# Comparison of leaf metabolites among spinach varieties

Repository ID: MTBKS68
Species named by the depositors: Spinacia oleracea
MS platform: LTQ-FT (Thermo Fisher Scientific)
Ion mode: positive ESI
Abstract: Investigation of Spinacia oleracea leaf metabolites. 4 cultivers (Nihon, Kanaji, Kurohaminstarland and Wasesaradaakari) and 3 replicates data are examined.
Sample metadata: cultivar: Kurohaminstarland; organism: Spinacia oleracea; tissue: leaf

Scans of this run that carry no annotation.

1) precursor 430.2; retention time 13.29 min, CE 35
# INTENSE [above 30% of base peak]
215.1 / 232.7 / 251.0 / 280.9 / 394.7 / 412.8
# MODERATE [10-30%]
173.2 / 185.1 / 250.3 / 258.2 / 263.1 / 279.9 / 294.7 / 393.3 / 394.0 / 411.5 / 412.2 / 420.7 / 421.7
# FAINT [below 10%]
245.1 / 283.1 / 392.3

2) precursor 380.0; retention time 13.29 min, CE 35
# INTENSE [above 30% of base peak]
311.9

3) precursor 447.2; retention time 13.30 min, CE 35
# INTENSE [above 30% of base peak]
195.1 / 340.2 / 358.2 / 429.2
# FAINT [below 10%]
167.2 / 178.2 / 193.2 / 221.1 / 310.1

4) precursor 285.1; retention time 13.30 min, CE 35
# INTENSE [above 30% of base peak]
153.1

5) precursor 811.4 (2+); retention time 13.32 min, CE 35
# INTENSE [above 30% of base peak]
680.3 / 736.9
# MODERATE [10-30%]
666.3 / 722.7 / 788.4 / 1165.6
# FAINT [below 10%]
681.3 / 723.5 / 728.0 / 793.2 / 793.8 / 802.1 / 1066.5 / 1164.5 / 1166.5 / 1222.5

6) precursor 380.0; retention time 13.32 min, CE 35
# INTENSE [above 30% of base peak]
311.9

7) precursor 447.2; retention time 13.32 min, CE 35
# INTENSE [above 30% of base peak]
195.1 / 340.2 / 358.1 / 429.2
# FAINT [below 10%]
178.2 / 193.2 / 221.1 / 310.2

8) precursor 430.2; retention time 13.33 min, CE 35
# INTENSE [above 30% of base peak]
215.0 / 233.1 / 250.2 / 250.9 / 280.6 / 393.0 / 394.3 / 412.1 / 413.0 / 420.6
# MODERATE [10-30%]
187.4 / 232.5 / 245.0 / 258.8 / 268.1 / 294.3 / 295.0 / 308.9 / 341.4 / 364.2 / 365.5 / 411.3

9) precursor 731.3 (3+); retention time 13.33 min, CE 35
# INTENSE [above 30% of base peak]
799.1 / 826.3 / 831.8
# MODERATE [10-30%]
693.1 / 793.6 / 795.5 / 822.7 / 825.7 / 828.3 / 838.8 / 998.7 / 1005.1
# FAINT [below 10%]
229.2 / 666.1 / 689.0 / 709.6 / 719.9 / 779.7 / 790.2 / 806.1 / 950.3 / 991.0

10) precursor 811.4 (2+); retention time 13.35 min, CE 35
# INTENSE [above 30% of base peak]
680.6 / 736.8 / 737.5
# MODERATE [10-30%]
666.2 / 679.9 / 723.1 / 788.3 / 1165.5
# FAINT [below 10%]
456.1 / 666.9 / 671.5 / 722.4 / 728.0 / 789.0 / 793.7 / 794.6 / 995.5 / 1065.4 / 1066.4 / 1164.5 / 1166.5 / 1222.5

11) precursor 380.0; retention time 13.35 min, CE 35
# INTENSE [above 30% of base peak]
311.9

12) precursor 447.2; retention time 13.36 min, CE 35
# INTENSE [above 30% of base peak]
195.2 / 340.2 / 358.2 / 429.2
# MODERATE [10-30%]
310.1
# FAINT [below 10%]
178.2 / 193.1 / 221.0 / 253.3 / 262.2
